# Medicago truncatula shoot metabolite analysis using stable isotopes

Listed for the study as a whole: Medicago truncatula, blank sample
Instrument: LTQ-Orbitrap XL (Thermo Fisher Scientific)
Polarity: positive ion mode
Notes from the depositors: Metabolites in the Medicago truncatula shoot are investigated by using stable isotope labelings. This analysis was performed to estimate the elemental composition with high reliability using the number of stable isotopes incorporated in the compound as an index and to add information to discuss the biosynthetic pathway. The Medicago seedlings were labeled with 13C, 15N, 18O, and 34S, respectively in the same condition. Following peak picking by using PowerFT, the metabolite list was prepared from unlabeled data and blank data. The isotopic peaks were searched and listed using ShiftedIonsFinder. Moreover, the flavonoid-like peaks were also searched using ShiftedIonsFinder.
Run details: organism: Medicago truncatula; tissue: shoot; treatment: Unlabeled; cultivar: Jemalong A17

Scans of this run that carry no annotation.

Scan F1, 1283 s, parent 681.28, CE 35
301.21	13
319.22	20
337.13	22
631.07	11
644.65	5
645.28	49
649.21	6
662.67	10
663.29	100
664.34	4

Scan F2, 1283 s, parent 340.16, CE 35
104.98	5
231.00	15
232.07	25
248.96	6
250.14	10
288.09	22
305.27	16
306.05	100
323.06	6

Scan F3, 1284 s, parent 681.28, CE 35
301.20	10
319.24	16
337.13	16
631.10	12
645.15	57
663.27	100

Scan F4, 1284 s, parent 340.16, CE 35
105.03	5
127.06	4
231.06	35
248.93	15
287.02	20
304.91	100

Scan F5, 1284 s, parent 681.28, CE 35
301.22	13
319.19	21
337.18	24
631.06	12
645.19	55
646.29	5
649.25	8
663.25	100
664.28	8

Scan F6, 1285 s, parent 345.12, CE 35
140.14	10
204.09	6
206.17	92
259.25	7
301.18	100
313.30	13
327.25	5

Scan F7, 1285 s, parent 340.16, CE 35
231.04	13
232.02	27
248.90	6
250.04	11
288.14	22
305.27	19
306.00	100
323.21	7

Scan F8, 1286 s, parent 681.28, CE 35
301.18	10
319.18	15
337.12	19
631.03	14
645.18	60
663.22	100
664.27	5

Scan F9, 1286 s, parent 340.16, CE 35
127.05	5
230.99	32
248.98	14
287.11	20
304.93	100

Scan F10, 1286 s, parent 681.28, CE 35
259.31	5
301.18	18
319.22	28
320.22	4
337.09	31
338.18	5
631.10	14
632.22	5
644.59	5
645.22	53
646.28	18
649.25	11
650.27	4
663.25	100
664.25	34

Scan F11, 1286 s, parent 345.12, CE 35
140.17	8
204.09	5
206.16	78
259.24	8
271.22	5
301.20	100
313.21	10
327.20	6

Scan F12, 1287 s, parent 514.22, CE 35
482.16	100

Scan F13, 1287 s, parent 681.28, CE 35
301.23	10
319.23	14
337.17	18
631.10	14
644.54	6
645.21	53
663.25	100
664.29	5

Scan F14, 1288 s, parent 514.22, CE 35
482.20	100
496.16	5

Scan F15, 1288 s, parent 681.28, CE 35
301.17	10
302.24	8
319.17	16
320.19	9
337.09	17
338.22	12
632.24	14
645.45	6
646.29	53
649.72	4
650.39	12
664.22	100

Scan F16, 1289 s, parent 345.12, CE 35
140.09	10
204.12	6
206.14	89
259.16	8
271.19	5
301.14	100
313.14	14
327.23	12

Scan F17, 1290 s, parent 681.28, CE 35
301.19	13
319.22	20
337.12	26
524.29	6
631.16	17
645.21	72
646.22	6
649.20	8
662.69	18
663.31	100
664.29	8

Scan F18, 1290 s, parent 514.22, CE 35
482.16	100
496.32	5

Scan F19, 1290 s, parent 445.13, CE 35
145.03	6
177.07	95
268.90	55
335.23	14
353.10	100
399.27	4
401.24	7
409.28	5
426.45	18
427.16	60

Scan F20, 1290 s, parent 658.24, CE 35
201.13	5
355.13	100
416.76	7
446.46	7
447.12	13
592.69	81
604.85	9
611.86	5
613.61	6
614.51	7
621.54	7
622.53	69
626.42	6
639.25	11
640.29	20
648.25	4

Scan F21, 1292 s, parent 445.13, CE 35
145.10	5
177.14	77
269.03	60
335.14	17
353.12	100
426.32	13
426.99	51

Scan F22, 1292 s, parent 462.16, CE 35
177.14	20
269.02	23
353.18	17
426.47	5
427.17	27
444.76	100

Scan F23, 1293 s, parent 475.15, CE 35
175.02	17
207.04	100
298.91	22
365.22	5
383.10	39
429.23	7
431.27	22
439.31	5
456.88	40

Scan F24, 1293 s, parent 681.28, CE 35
259.23	6
301.22	15
319.19	23
337.24	26
524.26	10
631.10	15
645.26	70
649.28	13
663.23	100

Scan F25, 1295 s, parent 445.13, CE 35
145.12	5
177.09	91
268.93	54
335.22	18
353.23	100
401.22	12
409.21	6
413.55	4
426.42	22
427.06	72
429.29	7
436.12	7

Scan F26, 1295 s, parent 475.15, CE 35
173.17	6
175.10	44
191.20	16
193.27	5
207.13	100
208.30	6
209.27	5
298.99	26
317.23	5
365.23	7
383.21	38
389.25	6
415.49	4
421.08	9
429.09	15
430.20	6
431.28	36
438.97	24
440.26	7
443.25	7
456.48	30
457.16	50

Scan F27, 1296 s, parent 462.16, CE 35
177.08	20
268.87	26
353.17	19
417.25	13
418.35	4
426.27	4
427.05	29
443.55	8
444.80	100

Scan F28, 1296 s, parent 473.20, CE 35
137.10	20
189.16	4
207.01	100
225.22	6
230.91	7
249.10	21
265.25	4
427.32	4
436.52	4
453.50	11
454.70	96

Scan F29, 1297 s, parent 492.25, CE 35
171.17	13
173.18	10
175.15	53
191.18	47
207.16	30
208.34	7
209.24	36
227.19	23
294.22	10
298.90	21
330.34	8
421.25	8
439.12	17
442.33	7
447.18	13
448.26	10
456.32	17
457.27	48
460.25	13
473.46	18
474.50	100
482.55	9

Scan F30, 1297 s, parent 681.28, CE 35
259.12	6
301.28	24
319.14	34
337.19	34
524.16	6
631.11	27
645.17	100
649.21	18
663.17	98

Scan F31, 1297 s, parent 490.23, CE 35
177.13	9
189.16	14
207.13	15
267.20	10
268.96	9
299.19	14
322.27	10
327.17	14
328.30	13
353.14	28
427.17	18
428.41	10
429.33	17
430.24	17
444.19	25
445.27	58
446.27	29
453.60	11
457.82	16
471.48	32
472.34	100
473.03	68

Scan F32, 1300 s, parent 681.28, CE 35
259.25	4
301.24	14
319.28	26
337.23	26
512.07	7
524.23	9
631.18	23
644.56	6
645.30	61
649.22	17
663.14	100

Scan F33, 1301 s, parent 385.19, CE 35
223.16	100

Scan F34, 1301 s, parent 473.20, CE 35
137.12	19
207.02	77
225.19	32
249.05	14
263.25	9
265.16	19
311.28	11
341.03	9
356.23	8
360.36	7
385.03	10
401.33	12
427.15	56
429.12	100
437.46	8
441.18	16
450.60	7
454.47	50
455.27	97
456.23	8
457.27	8
463.84	8

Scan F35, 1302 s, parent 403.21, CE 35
322.26	4
349.20	10
367.18	23
368.20	25
385.27	100
386.21	28

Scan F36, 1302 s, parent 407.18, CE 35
222.18	26
343.23	37
357.20	5
375.21	100

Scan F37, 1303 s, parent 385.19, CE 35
223.18	100

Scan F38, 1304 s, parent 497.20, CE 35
289.24	11
411.27	13
435.22	6
453.32	100
479.25	6

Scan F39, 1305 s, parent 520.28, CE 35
167.22	4
173.14	9
191.14	13
209.18	100
227.17	34
421.28	10
439.27	17
457.33	17
475.19	9

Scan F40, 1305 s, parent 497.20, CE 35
289.15	12
411.31	14
435.31	6
453.29	100
479.27	6

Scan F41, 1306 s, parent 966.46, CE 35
593.01	20
614.12	21
637.64	60
639.37	100
808.57	27
811.63	87
855.32	94
904.31	41

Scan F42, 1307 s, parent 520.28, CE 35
173.24	10
191.23	11
209.23	100
227.20	28
421.21	8
439.29	17
457.09	18
475.11	5

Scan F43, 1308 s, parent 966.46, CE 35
460.53	100
696.90	96
777.60	27
856.68	30

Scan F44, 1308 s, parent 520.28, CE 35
167.20	5
173.19	12
191.15	14
209.17	100
227.16	32
421.23	8
439.26	16
457.22	14
475.16	7

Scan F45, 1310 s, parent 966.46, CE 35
541.32	31
599.36	29
700.00	68
847.62	33
862.49	39
874.30	50
879.05	100
907.35	37
914.37	24
917.01	17
957.99	65

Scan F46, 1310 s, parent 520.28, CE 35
167.21	4
173.26	10
191.21	12
209.18	100
227.14	34
421.29	11
439.19	16
457.22	16
475.26	11

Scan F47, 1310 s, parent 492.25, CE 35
151.13	4
167.19	5
191.21	5
209.15	100
227.12	19
421.05	9
439.16	24
457.05	71
474.46	37
475.11	70

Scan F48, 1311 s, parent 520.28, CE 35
167.19	4
173.23	10
191.12	15
209.15	100
227.16	29
421.22	9
439.25	16
457.24	16
475.15	11
476.16	5

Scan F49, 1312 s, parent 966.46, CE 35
438.32	15
468.06	13
471.29	15
567.38	47
682.70	24
707.75	13
733.77	13
791.63	24
804.46	14
819.21	35
825.60	17
827.63	15
828.33	21
851.58	22
863.51	29
877.97	39
901.31	41
916.49	13
922.39	89
927.79	30
934.37	24
948.47	100

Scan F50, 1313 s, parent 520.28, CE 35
167.13	6
173.20	10
191.17	13
209.13	100
227.16	30
421.21	5
439.12	10
457.20	12
475.19	7
476.29	8

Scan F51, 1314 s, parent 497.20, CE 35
289.15	8
393.37	8
411.43	8
435.32	4
453.34	100

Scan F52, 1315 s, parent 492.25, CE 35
171.23	28
209.12	56
227.16	11
294.26	12
312.44	8
330.30	7
331.29	15
346.34	8
373.37	14
406.05	9
439.36	8
447.14	11
448.27	9
449.36	7
456.35	12
457.24	27
458.24	10
460.12	20
461.11	24
474.38	100
475.33	75
483.69	19

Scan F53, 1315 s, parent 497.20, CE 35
289.25	7
393.29	9
411.36	8
453.28	100

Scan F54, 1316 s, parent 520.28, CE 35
167.22	4
173.16	11
175.18	4
191.14	13
209.16	100
227.23	28
439.22	9
457.10	8
475.30	9
476.36	10
502.28	5

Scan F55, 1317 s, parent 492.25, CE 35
171.25	33
209.24	31
210.28	26
276.38	14
294.52	21
312.36	10
373.41	26
411.72	13
433.45	10
439.28	11
440.20	11
447.28	19
449.32	14
457.09	17
458.22	18
459.99	15
461.21	20
474.36	100
475.30	70
476.24	24
483.47	16
484.38	16

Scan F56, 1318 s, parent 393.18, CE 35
127.01	6
149.10	5
231.06	19
248.96	100
339.02	9
357.12	12
373.97	9
374.85	78

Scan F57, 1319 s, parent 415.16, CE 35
227.10	8
243.17	20
287.10	88
329.28	7
371.26	100

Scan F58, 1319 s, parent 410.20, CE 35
249.04	8
346.36	5
365.32	7
366.31	43
374.60	6
378.26	9
391.44	5
392.71	100
394.17	6

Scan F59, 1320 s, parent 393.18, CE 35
126.98	5
231.02	18
248.98	100
339.14	9
356.92	17
374.23	17
374.99	65

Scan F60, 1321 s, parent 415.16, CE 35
227.18	8
243.17	18
287.13	85
329.32	7
371.28	100

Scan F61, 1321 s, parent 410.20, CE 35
248.91	9
324.27	5
347.29	5
365.26	8
366.20	37
374.24	8
374.94	12
378.11	16
392.24	39
392.93	100
394.37	6

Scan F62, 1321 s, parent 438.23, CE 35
231.01	16
248.99	84
339.20	6
357.10	11
374.84	52
392.20	16
392.95	100
394.23	6

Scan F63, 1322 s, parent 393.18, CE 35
126.97	5
149.15	6
230.97	17
248.99	100
339.15	9
357.18	13
373.87	7
374.77	78
